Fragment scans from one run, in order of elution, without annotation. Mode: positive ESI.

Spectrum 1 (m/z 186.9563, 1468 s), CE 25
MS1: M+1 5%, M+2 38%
56.9703 50
82.0346 51
130.1592 100
166.2048 57

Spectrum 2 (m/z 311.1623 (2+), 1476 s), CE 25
106.1625 25
111.8465 25
136.0317 25
173.5438 40
202.0777 56
237.1118 27
271.9833 100
273.9781 32
527.9813 25
555.0731 28

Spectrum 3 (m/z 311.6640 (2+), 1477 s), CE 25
132.4585 44
150.9324 56
150.9391 49
156.4057 41
173.5445 42
202.0777 100
225.7074 44
271.9824 57
273.9784 42
545.4141 40

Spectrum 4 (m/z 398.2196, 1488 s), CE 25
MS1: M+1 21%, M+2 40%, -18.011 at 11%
129.0548 56
147.0650 46
177.0293 47
199.0737 54
202.0777 100
356.1359 46
379.3122 46
388.2440 36

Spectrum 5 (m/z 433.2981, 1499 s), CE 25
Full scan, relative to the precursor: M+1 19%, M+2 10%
202.0777 6
213.0066 6
214.9859 10
229.0014 21
247.0118 7
252.0170 6
267.0896 4
281.1058 5
393.2976 100
433.2983 43

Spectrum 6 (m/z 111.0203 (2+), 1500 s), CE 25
69.0448 55
77.9988 18
87.0041 72
88.0043 100
88.5031 27
97.0096 20
99.5122 33
113.9636 47
115.9640 40
131.9742 22

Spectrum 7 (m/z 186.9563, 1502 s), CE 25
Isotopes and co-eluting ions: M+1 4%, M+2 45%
73.9088 62
79.8877 60
130.1589 100

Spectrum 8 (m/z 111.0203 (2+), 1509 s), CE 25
69.0447 82
87.0041 71
96.0092 45
97.0095 100
98.5119 89
108.5175 85
111.0203 65
113.9636 58
115.9640 51
131.9742 46

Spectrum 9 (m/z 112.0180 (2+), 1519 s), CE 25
88.0043 99
88.5032 68
89.0020 100
97.0095 19
99.5122 47
100.0112 24
100.5099 42
115.9639 59
117.9595 29
202.0777 22

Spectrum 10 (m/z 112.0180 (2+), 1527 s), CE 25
88.5031 30
97.0095 98
98.0072 63
99.5122 61
100.0111 36
108.5175 100
109.5155 32
112.0178 42
115.9639 67
202.0777 36

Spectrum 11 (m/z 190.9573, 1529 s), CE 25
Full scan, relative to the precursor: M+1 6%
59.0492 12
108.9042 100
123.9731 2
134.0711 4
149.0232 9
149.9306 43
150.9344 5
150.9407 3
167.0552 2
167.9412 9

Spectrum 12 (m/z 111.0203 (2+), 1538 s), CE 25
69.0448 81
87.0041 44
97.0095 100
98.5120 69
99.5123 38
108.5175 63
111.0202 44
113.9637 50
115.9640 43
131.9743 41

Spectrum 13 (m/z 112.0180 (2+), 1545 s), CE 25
97.0094 93
98.0072 54
99.5121 48
100.0111 65
108.5175 100
109.5153 69
115.9640 41
117.9592 28
133.9745 27
202.0777 33

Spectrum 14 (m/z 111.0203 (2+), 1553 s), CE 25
69.0448 96
87.0040 62
97.0095 100
98.5120 67
99.5122 59
108.5175 97
111.0202 60
113.9636 51
115.9640 54
131.9742 32

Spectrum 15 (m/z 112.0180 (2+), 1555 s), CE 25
88.0043 100
88.5032 23
89.0020 57
98.0075 16
99.5121 23
100.5099 22
115.9640 33
117.9594 27
133.9744 17
202.0777 19

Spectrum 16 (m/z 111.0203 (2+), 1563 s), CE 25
69.0448 100
87.0040 23
97.0094 64
98.5120 52
99.5121 32
108.5175 55
111.0203 33
113.9636 30
115.9639 25
131.9742 28

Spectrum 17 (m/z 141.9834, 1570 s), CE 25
59.0130 35
100.1119 33
101.0597 100
118.9673 64

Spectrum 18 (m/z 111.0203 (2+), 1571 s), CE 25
69.0448 100
87.0041 40
97.0095 62
98.5120 48
99.5121 36
100.0111 29
108.5175 75
111.0202 52
113.9635 28
115.9639 35

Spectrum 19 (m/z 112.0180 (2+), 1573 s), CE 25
88.0043 100
88.5031 42
89.0019 80
99.5122 57
100.5100 19
115.9641 52
116.9718 21
117.9594 32
150.9321 18
202.0777 28

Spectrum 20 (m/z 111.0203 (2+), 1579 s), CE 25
69.0448 100
87.0041 31
97.0095 93
98.5120 55
99.5123 33
100.0110 24
108.5176 59
111.0201 43
115.9641 29
133.9746 23

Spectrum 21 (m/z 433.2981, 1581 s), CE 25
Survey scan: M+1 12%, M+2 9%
198.9912 6
202.0777 8
213.0069 15
214.9860 13
229.0014 45
267.0899 8
281.1058 10
283.0845 9
393.2982 100
433.2990 55

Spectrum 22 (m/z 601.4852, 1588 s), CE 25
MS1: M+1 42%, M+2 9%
197.0115 20
213.0068 25
214.9859 25
229.0015 100
230.0019 22
232.9963 23
247.0122 39
252.0176 26
267.0898 14
281.1060 19

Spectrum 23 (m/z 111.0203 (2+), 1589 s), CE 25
69.0448 100
88.5032 28
97.0095 63
99.5123 29
108.5175 53
111.0202 36
113.9636 32
115.9641 32
131.9740 32
133.9745 29

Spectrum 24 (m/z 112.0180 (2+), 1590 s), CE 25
88.0042 100
88.5033 32
89.0020 65
99.5123 38
100.5099 23
115.9640 59
117.9595 25
133.9747 23
150.9315 24
202.0777 30

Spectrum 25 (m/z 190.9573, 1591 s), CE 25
56.9818 2
59.0492 6
108.9042 100
110.0423 2
149.0234 6
149.9307 46
150.9258 2
150.9356 2
150.9462 2
167.9412 9

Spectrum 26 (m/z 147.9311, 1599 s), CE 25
64.9273 39
105.9538 16
123.9643 100
142.1008 5

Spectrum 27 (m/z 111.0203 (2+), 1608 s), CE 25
69.0448 100
88.5034 15
97.0095 41
98.5120 29
99.5122 32
108.5175 44
111.0203 39
113.9636 20
115.9640 24
133.9744 16

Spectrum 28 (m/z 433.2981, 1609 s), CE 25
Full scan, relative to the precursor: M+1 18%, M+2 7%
202.0777 7
213.0070 6
214.9860 7
229.0015 24
230.0003 5
247.0117 8
267.0893 6
281.1058 9
393.2973 100
433.2980 59

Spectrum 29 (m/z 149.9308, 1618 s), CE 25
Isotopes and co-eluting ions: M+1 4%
59.7943 76
63.4074 85
81.2951 81
83.4317 74
84.4648 74
97.4515 100
102.9027 77
124.7364 73
128.0024 71
144.3405 82

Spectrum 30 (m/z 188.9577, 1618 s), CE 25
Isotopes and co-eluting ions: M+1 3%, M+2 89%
88.0040 2
92.9155 2
106.9045 100
147.9309 42
165.9415 11
188.9574 6

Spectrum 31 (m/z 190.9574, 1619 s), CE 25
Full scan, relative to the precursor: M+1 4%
59.0492 8
65.9976 2
108.9042 100
116.0021 2
149.0231 3
149.9306 44
150.8996 2
150.9272 2
150.9371 4
167.9413 9

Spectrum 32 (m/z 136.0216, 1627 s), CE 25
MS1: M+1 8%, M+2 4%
109.0105 2
136.0215 100

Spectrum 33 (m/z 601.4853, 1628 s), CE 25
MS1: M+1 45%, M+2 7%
197.0114 5
213.0065 6
214.9857 6
229.0014 23
247.0120 9
252.0177 6
267.0900 6
281.1058 8
297.1004 5
601.4861 100

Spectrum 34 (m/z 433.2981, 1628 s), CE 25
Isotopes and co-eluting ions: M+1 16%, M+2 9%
202.0777 7
213.0065 9
214.9856 6
229.0015 22
267.0898 10
281.1061 10
283.0856 7
297.1002 5
393.2975 100
433.2979 74

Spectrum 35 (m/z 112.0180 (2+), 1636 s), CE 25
88.0043 100
88.5032 50
89.0021 53
98.0074 24
99.5123 36
115.9640 31
116.9619 20
117.9594 42
139.7539 19
202.0777 38

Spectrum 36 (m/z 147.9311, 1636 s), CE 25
64.9273 40
103.0879 5
105.9538 6
113.9322 6
123.9643 100

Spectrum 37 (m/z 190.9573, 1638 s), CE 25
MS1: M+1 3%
59.0492 3
105.8735 3
108.9042 100
149.0234 6
149.9307 46
150.0264 3
150.9161 3
150.9228 2
150.9371 4
167.9413 9

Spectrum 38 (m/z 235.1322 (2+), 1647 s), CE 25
93.0338 31
145.1709 32
173.5442 100
195.0865 39
202.0777 87
224.1314 37
263.1363 33
318.9724 31

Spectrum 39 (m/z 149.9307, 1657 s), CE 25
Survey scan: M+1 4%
53.6978 73
57.4506 71
59.2482 70
65.6774 73
68.6285 78
71.9426 74
80.9336 83
86.5418 100
103.2375 80
147.8403 75

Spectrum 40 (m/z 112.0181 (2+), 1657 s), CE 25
88.5033 83
97.0097 83
100.0113 67
108.5175 91
109.5154 55
115.9641 57
133.9745 93
173.5411 55
173.5487 68
202.0777 100

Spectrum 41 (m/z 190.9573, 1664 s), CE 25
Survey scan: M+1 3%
59.0492 4
88.9882 2
106.9046 2
108.9042 100
134.0718 3
149.9306 45
167.9413 11
182.0277 3
186.1796 2
190.9576 7

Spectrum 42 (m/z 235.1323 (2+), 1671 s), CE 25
90.9918 39
152.5063 31
157.2177 34
173.5470 63
179.1054 34
202.0777 100
303.9925 33
329.0269 32
350.7676 35

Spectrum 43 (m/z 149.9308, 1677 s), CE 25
62.0698 87
63.9431 89
104.9457 100
117.1584 93

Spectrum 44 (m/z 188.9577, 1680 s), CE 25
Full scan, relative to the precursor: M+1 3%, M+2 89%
79.9227 2
106.9045 100
147.9309 38
165.9415 8
170.2053 2
173.0728 2
188.9577 8

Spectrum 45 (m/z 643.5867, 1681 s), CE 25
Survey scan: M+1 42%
153.0035 13
171.0138 28
197.0115 19
198.9909 15
202.0777 15
213.0064 38
214.9859 30
229.0015 100
230.0016 24
267.0899 14

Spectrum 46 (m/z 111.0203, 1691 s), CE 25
61.5444 11
69.0448 100
70.3273 10
81.2696 9
88.0043 42
96.5312 11
98.8429 11
99.1450 11
99.5123 19
102.3494 13

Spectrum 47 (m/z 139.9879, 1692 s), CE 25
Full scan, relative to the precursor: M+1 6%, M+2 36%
80.7739 51
83.0898 50
84.3261 48
102.2044 46
103.1568 44
106.2684 51
112.5816 46
116.9719 100
127.3848 47
132.3874 43

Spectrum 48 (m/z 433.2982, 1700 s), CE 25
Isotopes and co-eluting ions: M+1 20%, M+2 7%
197.0116 12
213.0066 22
214.9858 22
229.0013 57
267.0900 12
281.1053 14
283.0848 12
299.0799 9
393.2973 48
433.2982 100

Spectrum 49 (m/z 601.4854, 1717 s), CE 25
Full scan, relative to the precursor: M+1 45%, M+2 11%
197.0117 1
213.0065 2
214.9859 2
229.0014 6
232.9967 1
247.0122 2
252.0177 2
267.0896 1
281.1057 2
601.4855 100

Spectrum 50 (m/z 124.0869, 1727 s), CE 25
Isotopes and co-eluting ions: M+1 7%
83.0604 4
124.0868 100

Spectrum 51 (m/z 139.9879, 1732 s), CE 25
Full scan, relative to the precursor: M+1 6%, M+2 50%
60.9180 98
63.7255 92
64.4562 91
70.0600 92
73.9210 82
75.3204 82
107.4342 90
118.2144 95
119.6875 100

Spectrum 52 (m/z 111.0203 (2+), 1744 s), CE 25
59.4768 11
63.4913 12
69.0448 100
86.5057 12
98.1462 12
115.9642 11
152.1269 10
173.5474 25
182.6882 10
202.0777 26

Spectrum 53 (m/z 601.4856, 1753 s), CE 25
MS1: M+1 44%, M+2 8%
213.0065 4
229.0014 12
247.0120 6
252.0175 5
267.0899 5
281.1055 8
283.0846 3
297.1004 4
299.0800 3
601.4860 100

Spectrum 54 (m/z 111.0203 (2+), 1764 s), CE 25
69.0448 100
97.0098 15
99.5126 7
100.0110 9
106.0148 10
108.5176 19
133.9744 9
173.5409 8
173.5480 10
202.0777 18

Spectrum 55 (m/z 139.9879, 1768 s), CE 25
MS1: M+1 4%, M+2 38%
54.2834 65
59.5699 64
78.2577 90
78.7482 69
116.9718 100

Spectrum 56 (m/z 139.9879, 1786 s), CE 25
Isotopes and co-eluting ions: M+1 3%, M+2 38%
58.6702 100
62.7984 95
93.2510 87
113.3866 90

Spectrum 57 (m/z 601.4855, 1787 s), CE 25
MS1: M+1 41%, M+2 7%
202.0777 35
214.9861 21
229.0016 100
238.0021 20
247.0122 44
252.0180 39
267.0901 35
281.1058 82
283.0849 26
297.1004 40

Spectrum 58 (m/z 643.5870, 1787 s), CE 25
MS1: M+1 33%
88.8834 2
120.0341 3
202.0777 7
229.0017 4
587.7646 3
601.4862 45
602.4880 100
603.4860 42
643.5850 10

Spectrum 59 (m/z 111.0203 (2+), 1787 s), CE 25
69.0448 100
76.2558 9
78.0402 10
88.0042 21
99.5121 18
115.9640 10
146.3400 10
150.9348 13
176.4906 9
202.0777 23

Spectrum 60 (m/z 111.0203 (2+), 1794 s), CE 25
67.0046 13
69.0448 100
77.1463 14
84.2690 13
84.6260 14
97.0096 16
108.5175 27
173.5455 20
176.8662 15
202.0777 35

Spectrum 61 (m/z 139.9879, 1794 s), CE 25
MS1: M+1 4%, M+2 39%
61.3321 48
66.6149 42
76.6750 44
91.7894 44
93.5521 55
100.2564 49
101.4569 43
116.9720 100
138.0856 52

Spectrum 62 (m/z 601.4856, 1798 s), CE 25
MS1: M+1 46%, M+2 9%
197.0116 24
213.0065 28
214.9858 31
229.0014 100
232.9962 19
247.0119 26
252.0175 27
267.0899 17
281.1055 26
283.0849 18

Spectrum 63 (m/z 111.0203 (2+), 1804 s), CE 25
58.0900 8
69.0448 100
83.9201 9
96.4243 8
97.0097 13
108.5176 18
115.9641 9
156.9902 10
173.5429 13
202.0777 24

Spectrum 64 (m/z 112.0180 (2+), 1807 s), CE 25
98.0073 43
108.5177 63
109.5153 42
165.1844 43
173.5413 52
173.5491 46
179.7144 38
182.2317 37
201.1670 38
202.0777 100

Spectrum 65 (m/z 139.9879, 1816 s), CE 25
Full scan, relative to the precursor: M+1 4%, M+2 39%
67.9466 75
80.0234 95
95.0230 85
105.0067 100
116.9715 90

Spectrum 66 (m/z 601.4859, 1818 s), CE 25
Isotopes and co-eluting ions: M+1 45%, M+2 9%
197.0116 35
213.0065 41
214.9857 37
229.0015 100
230.0014 29
232.9966 23
247.0121 39
252.0175 33
267.0901 22
601.4871 90

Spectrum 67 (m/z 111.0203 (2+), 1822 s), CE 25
55.7260 12
69.0448 100
97.0095 23
100.0110 13
108.5174 37
115.9639 17
173.5472 27
197.3751 18
202.0777 34
213.2459 12

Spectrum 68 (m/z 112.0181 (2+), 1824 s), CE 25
57.7242 44
73.4680 40
88.5033 53
97.0098 87
98.0073 42
100.0112 70
115.9642 42
136.6920 41
173.5453 77
202.0777 100

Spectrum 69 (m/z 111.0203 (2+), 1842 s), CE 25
57.3834 18
69.0448 100
99.5124 39
108.5173 37
111.0201 22
115.9642 21
173.5424 18
173.5496 21
202.0777 47
205.3734 18

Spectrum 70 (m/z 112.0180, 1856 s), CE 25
52.2358 50
66.6553 57
75.4447 49
83.3696 55
98.5348 51
98.7272 55
100.0109 74
102.0288 60
108.5175 100
109.5155 62

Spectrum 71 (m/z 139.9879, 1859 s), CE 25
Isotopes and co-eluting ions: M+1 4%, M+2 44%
97.9504 31
116.9718 100
136.8641 28
139.9877 44

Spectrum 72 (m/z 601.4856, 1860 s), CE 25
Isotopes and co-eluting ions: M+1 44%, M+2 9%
197.0115 3
202.0777 4
213.0067 4
214.9857 5
229.0015 9
247.0117 3
252.0170 3
267.0901 2
281.1051 2
601.4855 100

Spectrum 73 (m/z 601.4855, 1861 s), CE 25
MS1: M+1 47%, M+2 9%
111.9814 31
150.9365 75
202.0777 100
265.1760 31
266.8051 32
300.2408 29
371.0855 31
534.8065 31
550.0180 35

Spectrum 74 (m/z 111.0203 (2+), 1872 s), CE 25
69.0448 100
88.5033 13
97.0096 28
99.5123 17
108.5175 25
111.0203 17
114.0826 12
115.9638 24
173.5448 24
202.0777 28

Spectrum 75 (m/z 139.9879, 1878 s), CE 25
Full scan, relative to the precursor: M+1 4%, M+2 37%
56.1426 80
59.5022 90
67.3679 100
76.1516 88
84.1487 95
87.8678 88

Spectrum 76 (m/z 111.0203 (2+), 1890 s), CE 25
69.0448 100
88.0043 60
88.5032 23
97.0095 13
99.5122 25
115.9640 25
133.9748 11
150.9350 17
173.5460 13
202.0777 23

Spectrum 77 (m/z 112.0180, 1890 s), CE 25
97.0096 100
100.0111 82
106.8729 60
109.1360 57

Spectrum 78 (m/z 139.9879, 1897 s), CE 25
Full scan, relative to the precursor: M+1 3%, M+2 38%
57.7035 38
59.5948 33
64.1525 42
116.1574 37
116.9721 100
138.4630 36

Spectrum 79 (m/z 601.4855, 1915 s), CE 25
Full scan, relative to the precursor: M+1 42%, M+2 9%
213.0065 3
214.9856 2
229.0014 8
247.0120 3
252.0173 3
267.0897 2
281.1055 4
283.0850 2
297.1003 2
601.4855 100

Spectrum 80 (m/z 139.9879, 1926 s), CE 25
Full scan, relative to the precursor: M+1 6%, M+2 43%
57.9349 52
58.6438 50
66.5579 44
88.5354 49
106.0122 42
107.3440 44
110.6087 48
116.9720 100
133.8159 41

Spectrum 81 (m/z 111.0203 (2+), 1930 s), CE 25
69.0448 100
97.0096 25
102.4968 13
108.5174 13
115.9642 15
136.3142 14
138.7441 13
145.1062 13
173.5480 19
202.0777 35

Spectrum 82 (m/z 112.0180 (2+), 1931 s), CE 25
53.0953 43
54.8384 35
68.8937 38
71.0027 37
80.0179 37
95.1282 44
97.0095 42
168.9825 38
177.5498 42
202.0777 100

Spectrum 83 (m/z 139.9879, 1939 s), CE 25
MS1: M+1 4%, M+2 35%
57.9349 31
68.9120 29
116.9717 100
139.9879 40

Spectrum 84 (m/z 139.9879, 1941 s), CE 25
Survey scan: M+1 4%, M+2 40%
51.0507 77
55.0270 72
57.0817 72
63.9334 95
118.9674 100

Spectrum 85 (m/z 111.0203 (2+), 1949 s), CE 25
55.4002 13
69.0448 100
97.0095 46
99.5126 14
108.5176 20
115.9638 17
126.4316 15
173.5479 20
174.6728 14
202.0777 34

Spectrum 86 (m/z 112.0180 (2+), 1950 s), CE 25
53.6774 40
81.5332 37
84.1161 39
87.8781 40
115.4793 38
173.5421 52
173.5497 40
181.5686 37
202.0777 100
214.9890 37

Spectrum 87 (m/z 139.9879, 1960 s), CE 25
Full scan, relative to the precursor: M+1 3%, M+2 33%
52.4959 55
62.8442 56
88.5101 69
107.8323 65
116.9716 100

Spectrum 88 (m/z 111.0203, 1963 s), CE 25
64.9941 14
69.0448 100
72.9704 15
73.8911 17
76.8863 14
97.0096 26
98.9336 18
100.0109 21
111.0201 17

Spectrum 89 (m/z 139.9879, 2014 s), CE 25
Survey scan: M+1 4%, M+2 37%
53.4219 69
54.5930 64
55.9148 63
61.5152 71
62.5479 65
67.7163 63
116.9720 100
121.1726 62
133.3996 69
138.2395 65

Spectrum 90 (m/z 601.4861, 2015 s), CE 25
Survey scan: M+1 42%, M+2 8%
82.9747 31
128.9060 29
202.0777 83
229.0011 100
242.9594 31
246.8834 33
252.0180 41
281.1054 39
396.9082 31

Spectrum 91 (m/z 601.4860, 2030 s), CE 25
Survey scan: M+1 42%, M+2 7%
197.0117 18
198.9908 12
213.0066 37
214.9858 31
229.0014 100
232.9965 23
247.0121 27
252.0174 14
267.0897 14
601.4861 78

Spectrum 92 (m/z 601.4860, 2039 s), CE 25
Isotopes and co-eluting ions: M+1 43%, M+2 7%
202.0777 13
213.0071 4
214.9861 6
229.0017 13
253.2225 4
254.2843 4
281.1054 10
407.9529 4
442.6716 4
601.4868 100

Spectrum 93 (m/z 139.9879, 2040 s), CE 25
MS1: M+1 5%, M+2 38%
53.2549 53
58.2129 41
60.3201 43
60.3842 50
72.7019 53
74.3196 45
78.5856 48
85.7347 42
89.5976 38
116.9720 100

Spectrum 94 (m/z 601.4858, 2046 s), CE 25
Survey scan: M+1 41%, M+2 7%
197.0117 8
202.0777 8
213.0066 12
214.9857 8
229.0014 39
232.9962 7
247.0121 14
267.0901 9
281.1056 16
601.4856 100

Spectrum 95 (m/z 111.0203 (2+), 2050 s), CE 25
69.0448 29
88.0043 19
88.5033 16
97.0095 100
99.5121 35
108.5175 51
115.9640 40
133.9746 33
173.5456 16
202.0777 22

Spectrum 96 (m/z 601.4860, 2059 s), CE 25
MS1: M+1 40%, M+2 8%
202.0777 32
213.0067 37
214.9858 35
229.0015 100
232.9964 20
247.0121 34
267.0904 40
281.1063 50
283.0849 26
297.1001 31

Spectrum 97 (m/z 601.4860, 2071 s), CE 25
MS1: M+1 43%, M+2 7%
145.0824 30
202.0777 100
229.0004 43
247.0120 45
281.1050 39

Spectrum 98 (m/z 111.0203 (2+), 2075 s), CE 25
69.0449 18
97.0095 100
106.0147 33
108.5177 68
111.0204 19
115.9640 64
116.9719 24
133.9744 36
193.3786 19
202.0777 47

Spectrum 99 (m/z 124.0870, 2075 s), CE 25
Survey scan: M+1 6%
59.3521 12
60.4180 13
79.7745 13
86.2764 12
124.0868 100

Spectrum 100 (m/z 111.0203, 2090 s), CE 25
57.9348 10
69.0447 25
71.9899 5
85.0680 6
88.0044 10
97.0095 100
100.0111 13
106.0148 29
111.0203 30

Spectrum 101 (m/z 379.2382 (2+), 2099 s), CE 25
202.0777 20
203.0226 25
221.0333 27
315.1482 100
316.1513 12
333.1591 88
334.1624 13
338.1642 48
338.3420 12
346.2187 15

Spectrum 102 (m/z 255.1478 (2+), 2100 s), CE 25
90.5778 34
97.8159 37
103.5872 34
105.7679 34
112.2172 36
171.6571 35
173.5426 58
190.1672 37
202.0777 100
356.1695 42

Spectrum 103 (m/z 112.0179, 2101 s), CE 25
57.9348 5
88.0043 15
89.0020 7
97.0095 100
98.0072 70
100.0111 24
106.0148 22
107.0125 16
109.0192 4
112.0180 15

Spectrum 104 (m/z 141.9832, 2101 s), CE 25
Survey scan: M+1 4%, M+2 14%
56.9649 5
57.9349 4
59.9303 29
70.0127 8
79.0179 17
100.9566 16
116.9718 11
118.9673 100
128.9629 4
141.9832 9

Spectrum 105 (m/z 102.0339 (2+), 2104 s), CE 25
56.9648 50
60.0444 85
76.5152 39
79.0179 10
85.5204 23
88.0232 100
90.5259 8
97.0284 21
99.5311 52
111.0392 7

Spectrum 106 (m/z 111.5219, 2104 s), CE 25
57.9349 4
88.0043 13
89.0020 6
97.0095 100
98.0072 36
100.0110 18
102.9561 3
106.0148 23
107.0125 9
109.0192 4

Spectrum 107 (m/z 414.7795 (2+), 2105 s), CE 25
173.5487 32
184.0733 100
202.0777 34
293.1522 24
294.1592 22
385.2623 66
385.7654 23
386.2620 28
394.2669 46
395.2683 26

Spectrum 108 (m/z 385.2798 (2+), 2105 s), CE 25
111.0440 40
127.1116 62
150.9387 50
178.1076 39
202.0777 100
210.5700 38
318.9008 42
321.5739 48
350.8403 44
518.7674 44

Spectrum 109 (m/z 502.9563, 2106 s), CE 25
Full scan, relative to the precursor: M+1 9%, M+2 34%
156.1189 32
165.1512 30
192.1035 33
202.0777 100

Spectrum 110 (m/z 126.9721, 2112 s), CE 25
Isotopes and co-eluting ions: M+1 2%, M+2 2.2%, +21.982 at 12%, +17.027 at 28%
55.6321 81
55.8176 80
62.5938 83
64.4593 93
67.3466 88
81.4187 84
84.8555 86
108.0445 100
110.5248 80
112.6594 90

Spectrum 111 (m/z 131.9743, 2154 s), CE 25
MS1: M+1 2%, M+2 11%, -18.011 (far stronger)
78.9990 5
86.0964 10
88.0042 100
89.0020 34
97.0095 25
98.0072 8
113.9637 5
115.9640 35
116.9718 10
117.9594 12

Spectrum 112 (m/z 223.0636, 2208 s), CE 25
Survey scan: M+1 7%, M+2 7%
113.9636 100
131.9742 22
141.9585 65
155.9748 25
159.9691 32
177.9564 20
182.9617 9
200.9722 21
202.0777 11
223.0638 18

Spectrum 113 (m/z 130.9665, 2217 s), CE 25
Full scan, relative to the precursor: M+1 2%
72.9371 4
77.9988 30
87.0041 92
88.0043 100
90.9477 6
96.0092 6
97.0095 27
113.9636 56
115.9640 35
116.9719 10

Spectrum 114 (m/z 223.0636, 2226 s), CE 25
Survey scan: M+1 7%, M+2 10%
110.0601 8
113.9636 100
131.9741 20
141.9584 57
155.9746 17
156.9827 11
159.9692 30
200.9723 17
202.0777 11
223.0637 21

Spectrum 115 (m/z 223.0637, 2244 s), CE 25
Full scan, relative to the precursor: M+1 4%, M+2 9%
113.9638 100
131.9743 15
137.9642 12
141.9586 58
155.9747 17
159.9692 38
177.9565 14
200.9726 18
202.0777 12
223.0634 17

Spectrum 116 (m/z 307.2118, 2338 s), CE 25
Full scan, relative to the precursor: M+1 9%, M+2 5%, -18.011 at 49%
93.0532 3
155.0188 19
171.0139 100
172.0136 5
202.0777 10
223.1184 7
237.7649 4
239.1130 37
240.1145 4
307.2121 49

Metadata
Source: Homo sapiens
MS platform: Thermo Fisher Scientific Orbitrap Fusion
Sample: material: infant stool; extract: methanol; clinical group: maternal vitamin D sufficient (25-D >45 ng/mL); chromatography: Reversed phase; Phenomenex Luna C18 (100 mm x 1 mm, 3-micron, 100 angstrom Pore); vitamin d status: High; sample source: Infant Stool MS Ionization
Project: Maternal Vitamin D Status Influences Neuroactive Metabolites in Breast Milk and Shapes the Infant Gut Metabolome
